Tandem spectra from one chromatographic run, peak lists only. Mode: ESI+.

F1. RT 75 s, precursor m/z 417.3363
# peak_mz	RA %
195.0356	2.7
259.0620	3.1
297.0096	13.4
297.2266	10.0
301.2430	3.4
381.3102	5.7
399.3318	15.5
417.3399	100.0

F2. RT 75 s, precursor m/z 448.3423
# peak_mz	RA %
59.0646	3.1
448.3437	100.0

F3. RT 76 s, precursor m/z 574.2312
# peak_mz	RA %
83.0499	4.1
135.0182	6.3
147.0211	1.8
176.0100	15.0
184.0741	5.3
204.0423	8.7
290.0860	0.9
322.0358	0.9
323.1696	9.0
353.1919	2.8
368.0623	19.2
574.2328	100.0

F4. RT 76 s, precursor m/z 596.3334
# peak_mz	RA %
125.0018	3.6
184.0733	43.3
244.0346	4.7
353.1831	2.9
402.1965	6.4
550.1786	5.4
594.4471	2.4
596.3372	100.0

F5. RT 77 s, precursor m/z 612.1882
# peak_mz	RA %
223.0510	2.9
335.1733	17.6
335.1954	14.1
539.1063	22.3
565.1655	18.3
595.1612	50.1
612.1878	100.0

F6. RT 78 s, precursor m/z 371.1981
# peak_mz	RA %
95.0536	7.5
116.9689	26.7
134.9782	4.2
147.0821	2.3
147.1177	2.0
159.0203	15.6
184.8553	2.2
195.0356	46.4
215.0840	9.7
266.9972	2.9
268.9510	2.3
310.9984	9.5
329.0077	10.6
353.0398	2.1
355.0686	4.2
371.1991	100.0

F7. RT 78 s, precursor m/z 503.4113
# peak_mz	RA %
119.0884	4.1
120.0895	4.2
189.1228	5.2
195.0365	6.6
280.1656	4.8
287.2316	4.8
361.2744	8.1
362.2771	100.0
444.2664	6.0
485.2815	27.1
503.4087	46.8

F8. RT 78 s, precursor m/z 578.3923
# peak_mz	RA %
184.0730	16.2
451.1646	7.1
502.3309	8.9
520.3398	100.0
561.2719	4.4
578.3962	10.8

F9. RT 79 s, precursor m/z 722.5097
# peak_mz	RA %
133.0829	1.8
177.1063	6.2
184.0738	6.3
247.2054	1.8
291.2285	4.6
317.2390	0.7
335.2643	1.1
455.2256	3.3
461.2058	0.8
520.3221	4.8
542.3323	1.8
599.3964	0.9
619.1854	1.9
661.1678	5.5
705.4872	16.1
722.5037	100.0

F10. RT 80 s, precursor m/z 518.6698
# peak_mz	RA %
104.1101	22.8
136.9303	26.1
184.0763	75.7
280.1762	74.7
455.1789	71.5
473.1926	48.6
500.3724	49.9
501.3542	100.0

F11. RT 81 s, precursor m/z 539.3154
# peak_mz	RA %
86.0973	1.7
104.1094	5.7
136.9324	2.9
319.1970	12.8
337.2723	8.6
371.0500	12.6
399.1564	7.5
455.1863	10.7
473.2003	4.1
502.2532	4.2
502.2975	4.2
502.3336	13.3
504.4132	5.6
521.3456	4.3
539.3094	100.0

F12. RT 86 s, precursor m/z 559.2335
# peak_mz	RA %
223.0516	7.3
279.1148	4.0
297.1259	5.2
335.1760	4.4
430.0811	6.7
486.1430	18.3
542.2059	100.0
559.2325	12.3

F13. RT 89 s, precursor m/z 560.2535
# peak_mz	RA %
223.0525	4.5
431.0833	5.0
487.1502	16.4
543.2100	100.0

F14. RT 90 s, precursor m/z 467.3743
# peak_mz	RA %
55.0564	5.7
217.0135	11.3
239.0011	64.6
273.1997	19.1
395.3432	15.3
425.1396	23.8
426.1582	23.9
431.3534	100.0
449.3675	16.3
449.3760	51.9

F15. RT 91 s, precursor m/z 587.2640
# peak_mz	RA %
116.9698	15.9
125.0035	10.9
134.9755	8.5
195.0365	25.6
217.0135	7.2
354.0525	4.6
393.0369	29.1
542.2044	100.0
587.2674	23.7

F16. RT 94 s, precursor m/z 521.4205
# peak_mz	RA %
104.1084	22.4
104.1227	5.2
105.1107	5.5
105.1183	4.9
125.0032	7.1
184.0738	100.0
185.0770	28.5
195.0341	4.2
223.1703	5.1
263.2351	4.6
369.2745	4.4
391.3619	14.6
405.1237	14.0
461.1837	24.3
461.2505	23.4
462.2573	38.7
462.2816	11.6
467.3869	4.9
485.4066	13.1
503.3270	13.7
503.3427	20.0
503.4105	35.9
519.6932	10.0
521.4243	85.1

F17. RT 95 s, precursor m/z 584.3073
# peak_mz	RA %
104.1119	3.6
116.9690	6.3
195.0345	42.2
196.0369	27.1
345.2076	8.7
371.0667	22.0
372.0701	6.2
389.0676	18.5
390.0703	18.5
421.2231	16.9
431.6857	7.3
525.2225	8.1
528.2842	8.1
557.2769	11.1
584.3068	100.0

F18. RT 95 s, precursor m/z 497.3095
# peak_mz	RA %
86.0988	4.6
104.1082	23.3
105.1116	6.8
125.0009	9.3
184.0738	100.0
185.0771	29.7
314.2800	5.3
479.3325	42.8
495.7721	4.9

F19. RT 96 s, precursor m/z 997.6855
# peak_mz	RA %
104.1075	0.7
184.0733	1.3
443.2745	1.7
443.3008	0.8
478.3305	2.2
496.3381	12.9
502.3499	9.0
510.3541	0.9
581.4228	0.6
599.4526	1.3
762.9776	1.3
763.4836	1.2
991.6661	10.2
997.6788	100.0

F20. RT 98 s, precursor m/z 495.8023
# peak_mz	RA %
86.0988	7.7
104.1091	27.2
184.0739	100.0
258.1083	6.6
313.2741	10.0
477.3987	5.2
478.3312	72.6

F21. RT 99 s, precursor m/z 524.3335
# peak_mz	RA %
125.0014	5.8
184.0732	100.0
185.0769	20.3
186.0789	7.5
483.1703	6.7

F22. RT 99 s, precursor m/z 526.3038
# peak_mz	RA %
104.1065	28.6
203.0155	3.2
262.0823	10.8
368.2067	8.5
385.2908	17.4
466.1511	14.4
483.2430	9.7
526.3014	100.0

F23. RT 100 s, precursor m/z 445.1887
# peak_mz	RA %
147.0300	3.2
156.9819	3.3
184.0767	2.4
213.1596	5.1
215.1397	3.8
223.0530	19.8
257.0309	2.8
271.2077	5.0
279.1046	4.4
321.2165	9.4
333.0744	6.0
389.1267	27.9
427.0157	7.2
445.1920	100.0

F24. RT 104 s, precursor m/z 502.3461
# peak_mz	RA %
104.1084	8.7
195.0331	3.5
291.2363	2.6
313.2846	10.7
319.2845	1.8
399.2533	2.5
417.3246	2.0
443.2743	40.1
443.3144	1.8
461.1885	5.1
461.2904	4.3
502.3477	100.0

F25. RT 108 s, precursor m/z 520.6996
# peak_mz	RA %
86.1022	6.6
104.1073	18.3
184.0727	100.0
184.0909	14.6
457.2031	38.3
502.3985	56.2

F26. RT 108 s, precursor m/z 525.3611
# peak_mz	RA %
86.0990	2.7
104.1084	2.8
105.1125	2.8
106.1233	1.3
124.9992	1.6
184.0734	30.7
185.0756	5.6
186.0777	7.8
187.0834	1.8
195.0368	1.8
339.2916	3.0
507.3518	10.1
525.3651	100.0

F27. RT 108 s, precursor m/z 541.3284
# peak_mz	RA %
86.1105	2.4
104.1071	4.9
162.9456	2.4
192.9557	2.6
445.2729	1.3
457.2160	6.8
504.3438	12.1
523.4395	1.5
541.3328	100.0

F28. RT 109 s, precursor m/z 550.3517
# peak_mz	RA %
59.0627	12.4
59.0807	2.6
125.0021	6.1
184.0723	63.3
229.0012	9.0
435.1658	15.3
491.2337	10.6
550.3479	100.0

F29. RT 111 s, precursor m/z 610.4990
# peak_mz	RA %
184.0739	21.0
279.2319	8.4
355.0659	5.2
389.3389	10.4
391.3632	6.3
403.3520	14.1
416.2167	8.5
435.3434	9.4
445.3376	4.1
521.4431	4.1
539.4491	7.9
547.4744	7.8
557.4573	51.4
575.4666	100.0
593.4792	59.7
610.5047	27.4

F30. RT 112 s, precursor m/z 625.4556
# peak_mz	RA %
59.0677	0.8
104.1076	11.8
125.0012	0.7
184.0742	17.6
184.0877	3.1
185.0771	5.8
195.0348	1.5
232.9895	1.0
237.0796	5.4
319.1998	1.2
431.1040	3.8
431.1788	1.5
431.3099	0.8
431.3306	2.0
565.3981	2.1
625.4503	100.0

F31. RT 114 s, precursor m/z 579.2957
# peak_mz	RA %
59.0644	12.4
59.0749	1.7
136.9342	1.6
147.0193	2.0
159.0826	1.7
184.0742	2.6
215.1409	1.7
217.0187	1.7
279.1161	3.6
281.1364	2.5
327.0328	2.3
335.1777	1.7
355.2135	3.3
355.2330	1.5
391.0122	7.2
391.0327	2.1
435.1646	2.8
437.1755	1.7
465.1767	3.0
519.2281	5.3
519.2690	6.1
521.2466	1.5
523.0999	5.9
523.1339	2.5
523.2245	5.9
549.1639	5.1
560.4793	1.5
579.2945	100.0

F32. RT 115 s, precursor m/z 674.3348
# peak_mz	RA %
59.0639	5.7
104.1066	4.0
184.0740	21.9
195.0408	8.7
339.2914	5.2
480.3432	100.0
560.2227	6.2
614.1781	18.0
614.3282	6.0
615.2644	7.0
616.1795	20.5
617.9984	6.0
618.2256	14.1
636.0210	9.2
674.3334	87.5

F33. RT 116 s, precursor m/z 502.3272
# peak_mz	RA %
441.9956	4.0
443.2517	36.8
443.2602	45.0
459.2534	8.1
502.3233	100.0

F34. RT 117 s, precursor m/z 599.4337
# peak_mz	RA %
104.1052	4.1
185.0750	4.8
219.1752	6.4
319.1970	100.0
337.2068	9.3
470.2243	7.2
510.3626	4.6
526.2999	12.2
539.1909	4.7
581.2369	6.1
599.4311	39.9

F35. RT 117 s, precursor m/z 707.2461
# peak_mz	RA %
217.0166	10.6
232.9829	9.1
324.9098	7.2
427.0122	43.0
445.0233	7.6
457.1518	100.0
513.2164	60.0
707.2457	88.6

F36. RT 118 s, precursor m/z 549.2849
# peak_mz	RA %
59.0646	16.3
104.1093	2.0
184.0748	3.1
185.0737	1.0
366.3037	0.8
434.2138	0.9
435.1670	3.3
489.2332	4.3
490.2424	3.8
490.2815	0.7
493.2251	0.7
493.2804	1.4
493.3175	1.2
531.3616	1.9
547.5630	1.0
549.2881	100.0

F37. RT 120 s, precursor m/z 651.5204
# peak_mz	RA %
59.0638	9.3
59.0742	7.4
125.0015	5.8
125.0099	4.5
163.1121	5.4
184.0745	52.1
185.0756	13.4
195.0358	3.9
219.1729	34.2
527.1034	3.7
533.3317	5.6
539.2001	14.9
595.2608	82.8
649.3184	12.3
651.5203	100.0

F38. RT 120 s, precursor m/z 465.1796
# peak_mz	RA %
83.0492	3.4
112.9987	5.3
117.0110	14.3
147.0269	6.1
165.0468	4.8
181.0249	6.8
195.0403	15.4
213.0524	47.6
259.0121	53.8
409.1151	19.1
409.1414	7.6
465.1833	100.0

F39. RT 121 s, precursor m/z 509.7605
# peak_mz	RA %
100.1168	8.6
184.0713	100.0
327.2831	36.1
492.3463	47.5

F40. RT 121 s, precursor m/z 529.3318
# peak_mz	RA %
104.1085	19.4
124.9979	0.9
148.8886	2.1
162.9490	1.1
184.0727	5.7
240.0986	1.3
316.9453	1.5
327.2934	3.1
335.1310	11.6
445.2072	8.0
469.0704	1.8
490.7850	7.5
492.3481	18.8
499.7910	10.4
529.3271	100.0

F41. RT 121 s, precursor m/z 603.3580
# peak_mz	RA %
116.9682	14.5
195.0352	100.0
409.3317	8.3
603.3637	32.3

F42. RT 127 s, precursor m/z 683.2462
# peak_mz	RA %
116.9683	10.1
195.0359	100.0
683.2469	61.5

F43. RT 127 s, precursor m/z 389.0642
# peak_mz	RA %
116.9689	37.6
195.0362	100.0
371.0564	14.4
389.0650	4.4

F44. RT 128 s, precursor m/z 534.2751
# peak_mz	RA %
244.9967	7.3
321.0306	5.7
377.0946	11.7
433.1541	100.0
534.2755	39.0

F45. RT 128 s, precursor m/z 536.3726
# peak_mz	RA %
86.0976	2.3
104.1083	2.1
147.0646	4.0
184.0766	13.5
184.0916	2.3
281.0443	2.1
379.0956	4.9
434.1486	19.1
435.1590	42.9
439.1582	14.6
457.1829	1.8
478.1880	5.5
495.2183	26.7
501.3912	1.9
503.1268	1.9
518.3511	5.7
518.3643	9.5
536.3759	100.0

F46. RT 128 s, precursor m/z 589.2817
# peak_mz	RA %
101.0726	7.4
201.0453	44.0
219.0530	6.6
393.8353	4.1
395.0721	100.0
434.1505	6.4
469.0567	4.4
529.2526	4.7

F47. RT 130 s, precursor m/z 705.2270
# peak_mz	RA %
217.0186	46.0
455.1387	20.9
511.1985	95.8
705.2292	100.0

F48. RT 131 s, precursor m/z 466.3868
# peak_mz	RA %
195.0393	39.7
279.2356	17.7
346.2140	18.2
395.3369	9.7
403.3570	51.4
403.3780	4.9
413.3437	100.0
431.3498	82.7
449.3690	56.9

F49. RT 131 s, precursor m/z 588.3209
# peak_mz	RA %
59.0681	4.7
100.1125	19.6
195.0351	32.1
195.0430	5.7
196.0411	17.0
200.0449	23.9
281.2503	10.2
394.0730	10.7
394.0912	24.1
433.1485	21.1
468.1647	17.6
472.1064	17.6
489.2260	15.0
532.1071	14.0
532.1282	9.4
571.2686	19.4
588.3178	100.0

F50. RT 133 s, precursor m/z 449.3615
# peak_mz	RA %
57.0758	2.5
116.9696	10.9
173.1312	2.2
195.0372	15.7
254.9778	8.1
254.9924	5.4
295.1964	4.8
389.3397	3.3
413.3320	36.5
428.7591	24.4
431.3511	22.2
449.3594	100.0

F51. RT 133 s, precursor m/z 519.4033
# peak_mz	RA %
104.1078	0.8
104.1222	4.2
279.2303	2.8
353.2549	7.8
377.0836	3.2
459.2738	3.5
460.2508	3.6
483.3882	8.5
501.3879	1.9
501.4172	5.6
502.2347	12.4
519.4002	100.0

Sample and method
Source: Homo sapiens
Sample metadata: material: plasma; method: QTOF positive mode
Study: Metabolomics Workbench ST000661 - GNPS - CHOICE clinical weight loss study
